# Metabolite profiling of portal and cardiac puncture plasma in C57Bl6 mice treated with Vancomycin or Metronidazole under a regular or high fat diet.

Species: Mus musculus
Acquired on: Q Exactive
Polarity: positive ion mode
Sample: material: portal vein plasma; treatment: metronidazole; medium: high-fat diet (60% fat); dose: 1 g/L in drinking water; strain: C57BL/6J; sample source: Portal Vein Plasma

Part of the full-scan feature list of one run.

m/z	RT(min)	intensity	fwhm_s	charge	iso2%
133.096	9.38	1.1e6	1	-	-
84.959	9.39	4.2e5	3	-	-
178.058	9.40	8.5e5	7	-	-
115.086	9.40	4.3e5	1	-	-
140.067	9.40	1.5e5	10	-	-
716.930	9.40	3.1e5	9	2	-
115.086	9.41	6.9e5	1	1	2
716.429	9.41	4.1e5	10	-	-
212.102	9.42	6.3e5	5	1	-
483.632	9.42	3.7e5	8	3	-
116.070	9.42	2.3e6	5	1	-
115.086	9.43	7.1e5	1	1	-
155.078	9.43	3.2e5	3	-	-
163.143	9.45	6.6e5	4	1	-
145.133	9.45	4.8e5	4	1	-
89.107	9.46	9.3e5	4	1	-
84.959	9.46	3.9e5	10	-	-
125.986	9.47	2.0e6	7	-	-
72.080	9.48	6.3e5	5	1	-
84.080	9.49	2.8e5	1	-	-
129.101	9.49	3.0e5	1	-	-
221.148	9.50	2.7e5	3	1	-
115.086	9.51	7.4e5	4	-	-
114.091	9.52	1.5e5	192	-	-
738.442	9.52	3.2e5	8	1	-
102.127	9.53	2.2e6	5	-	-
170.091	9.53	5.3e5	5	1	-
84.080	9.53	1.6e6	3	1	-
129.101	9.53	1.4e6	4	-	-
132.076	9.53	5.3e5	6	-	-
135.101	9.53	2.8e5	60	-	-
101.107	9.53	1.6e5	3	-	-
191.076	9.53	4.5e5	5	1	-
139.122	9.53	3.3e5	56	-	-
231.064	9.53	3.0e5	5	-	-
185.068	9.53	2.9e5	5	-	-
205.154	9.55	2.0e5	3	-	-
102.127	9.55	2.0e6	2	-	-
204.133	9.55	5.8e5	7	1	-
498.307	9.56	4.7e5	8	3	-
738.943	9.56	2.4e5	6	-	-
694.917	9.56	1.9e5	9	-	-
167.012	9.56	1.8e6	4	-	-
226.115	9.56	2.4e5	4	-	-
126.102	9.58	5.8e5	1	-	-
102.127	9.60	2.1e6	6	-	-
188.127	9.61	1.2e6	10	1	-
167.012	9.61	1.7e6	2	-	-
125.986	9.61	1.7e6	4	-	-
81.017	9.62	1.8e5	65	-	-
185.164	9.62	1.7e5	4	-	-
109.075	9.62	3.1e5	2	-	-
127.105	9.64	6.7e5	2	1	-
716.429	9.64	1.9e5	11	1	-
109.075	9.65	4.5e5	2	1	-
167.012	9.65	1.6e6	6	-	-
127.105	9.65	7.4e5	2	1	-
122.071	9.66	2.8e5	1	-	-
513.317	9.66	3.3e5	10	-	-
483.632	9.66	1.6e5	10	3	-
84.959	9.66	3.0e5	5	-	-
513.651	9.67	1.5e5	7	-	-
144.101	9.69	9.5e5	4	1	-
512.982	9.69	4.0e5	9	-	-
84.959	9.69	2.8e5	3	-	-
122.071	9.69	4.6e5	2	1	-
102.127	9.71	2.1e6	9	-	-
75.099	9.71	5.1e5	6	-	-
125.986	9.72	1.6e6	2	-	-
84.959	9.73	2.7e5	123	-	-
167.012	9.74	1.6e6	1	-	-
167.012	9.76	1.4e6	1	-	-
527.658	9.77	3.7e5	10	-	-
498.641	9.77	1.6e5	10	3	-
527.992	9.78	2.9e5	10	1	-
174.159	9.79	3.3e5	4	1	-
75.099	9.81	5.0e5	2	-	-
413.128	9.81	2.0e5	3	-	-
122.546	9.84	1.8e5	1	-	-
118.086	9.85	4.1e5	17	-	-
102.127	9.85	2.0e6	3	-	-
125.986	9.86	1.4e6	2	-	-
171.148	9.88	8.1e5	97	-	-
100.075	9.88	2.0e5	171	-	-
125.985	9.88	1.4e6	6	-	-
276.153	9.89	1.9e5	6	-	-
171.185	9.90	6.6e5	18	-	-
170.091	9.90	7.7e5	1	-	-
542.333	9.91	3.1e5	8	3	-
170.091	9.92	1.9e6	1	-	-
227.112	9.94	3.6e5	5	-	-
241.153	9.95	8.4e5	9	1	-
102.127	9.96	2.0e6	10	-	-
167.012	9.96	1.3e6	2	-	-
125.986	9.98	1.2e6	1	-	-
167.012	10.01	1.2e6	2	-	-
125.985	10.01	1.1e6	2	-	-
124.086	10.01	1.9e5	2	-	-
557.007	10.02	1.6e5	8	-	-
125.986	10.02	1.2e6	2	-	-
